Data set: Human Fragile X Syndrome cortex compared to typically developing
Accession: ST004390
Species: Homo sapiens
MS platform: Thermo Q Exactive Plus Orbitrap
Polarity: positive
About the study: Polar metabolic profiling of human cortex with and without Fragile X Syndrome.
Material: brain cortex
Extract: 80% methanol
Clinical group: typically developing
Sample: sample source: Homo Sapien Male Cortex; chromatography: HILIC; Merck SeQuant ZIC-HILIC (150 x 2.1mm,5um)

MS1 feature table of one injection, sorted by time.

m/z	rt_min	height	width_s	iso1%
155.043	7.10	1.4e5	14	-
171.100	7.10	1.1e5	95	-
270.107	7.10	1.1e5	42	-
193.095	7.10	8.7e4	38	-
373.321	7.10	7.9e4	20	-
217.154	7.13	6.3e5	17	-
90.055	7.13	3.6e5	22	-
199.069	7.13	3.1e5	24	-
164.057	7.13	2.1e5	52	-
261.090	7.13	1.7e5	20	-
201.087	7.13	1.4e5	17	-
234.650	7.13	1.2e5	14	-
274.076	7.13	1.2e5	23	-
131.118	7.13	1.1e5	115	-
111.044	7.13	1.0e5	9	-
142.086	7.13	9.0e4	13	-
224.058	7.15	7.4e5	16	-
100.112	7.15	5.8e5	107	-
201.123	7.15	4.5e5	19	-
407.110	7.15	3.3e5	17	-
416.373	7.15	3.2e5	53	32
323.038	7.15	2.5e5	19	-
165.120	7.15	1.3e5	20	-
398.239	7.15	1.0e5	10	-
135.084	7.15	9.2e4	13	-
91.030	7.15	6.4e4	43	-
284.135	7.18	3.4e5	24	-
248.124	7.18	3.2e5	29	-
136.062	7.18	3.2e5	20	-
200.103	7.18	1.4e5	19	-
214.126	7.18	1.4e5	30	-
197.090	7.18	7.4e4	13	-
307.064	7.20	7.5e5	16	-
82.014	7.20	3.2e5	92	-
226.080	7.20	1.9e5	43	-
171.138	7.20	1.3e5	19	-
245.077	7.20	1.2e5	17	-
200.201	7.20	1.2e5	124	-
168.066	7.20	8.7e4	14	-
119.086	7.22	6.7e5	19	-
144.982	7.22	5.4e5	7	-
285.083	7.22	4.2e5	19	-
162.045	7.22	2.8e5	17	-
199.624	7.22	1.2e5	10	-
330.140	7.22	1.1e5	13	-
195.074	7.22	1.1e5	26	-
86.006	7.22	1.1e5	35	-
176.128	7.22	1.1e5	12	-
596.024	7.22	9.3e4	17	-
423.084	7.22	8.4e4	10	-
89.060	7.22	7.9e4	35	-
89.071	7.22	6.8e4	39	-
162.092	7.25	5.3e5	12	-
103.039	7.25	4.0e5	20	-
177.087	7.25	3.6e5	30	-
206.048	7.25	8.7e4	17	-
428.275	7.25	8.5e4	6	-
275.190	7.25	8.4e4	13	-
162.124	7.27	4.5e5	17	-
144.102	7.27	3.1e5	20	-
596.216	7.27	1.5e5	17	-
224.113	7.27	1.3e5	23	-
229.079	7.27	1.2e5	20	-
269.211	7.27	1.1e5	56	-
275.015	7.27	1.0e5	9	-
247.165	7.27	7.9e4	12	-
162.126	7.30	3.4e5	10	-
162.178	7.30	1.9e5	23	-
384.179	7.30	1.4e5	17	-
249.108	7.30	1.3e5	12	-
277.199	7.30	6.1e4	32	-
113.060	7.30	6.0e4	32	-
274.187	7.32	6.2e5	20	-
279.046	7.32	3.8e5	32	-
175.108	7.32	3.5e5	22	-
747.884	7.32	1.5e5	14	-
128.954	7.32	9.4e4	13	-
284.961	7.32	9.3e4	20	-
794.360	7.32	8.6e4	19	-
178.035	7.32	8.5e4	12	-
112.076	7.32	8.0e4	22	-
207.098	7.34	2.1e5	29	-
125.071	7.34	1.4e5	30	-
96.045	7.34	1.1e5	58	-
688.113	7.34	9.9e4	20	-
168.049	7.34	8.0e4	7	-
383.138	7.34	6.2e4	14	-
119.086	7.37	5.5e5	13	11
188.035	7.37	2.9e5	23	-
149.027	7.37	2.1e5	16	-
151.096	7.37	1.3e5	120	-
132.011	7.37	1.2e5	29	-
181.008	7.37	1.0e5	13	-
107.071	7.37	8.8e4	28	-
125.038	7.37	8.6e4	49	-
85.011	7.37	6.5e4	12	-
472.239	7.37	6.1e4	13	-
233.059	7.39	1.6e5	16	-
237.164	7.39	1.3e5	159	-
147.022	7.39	1.2e5	19	-
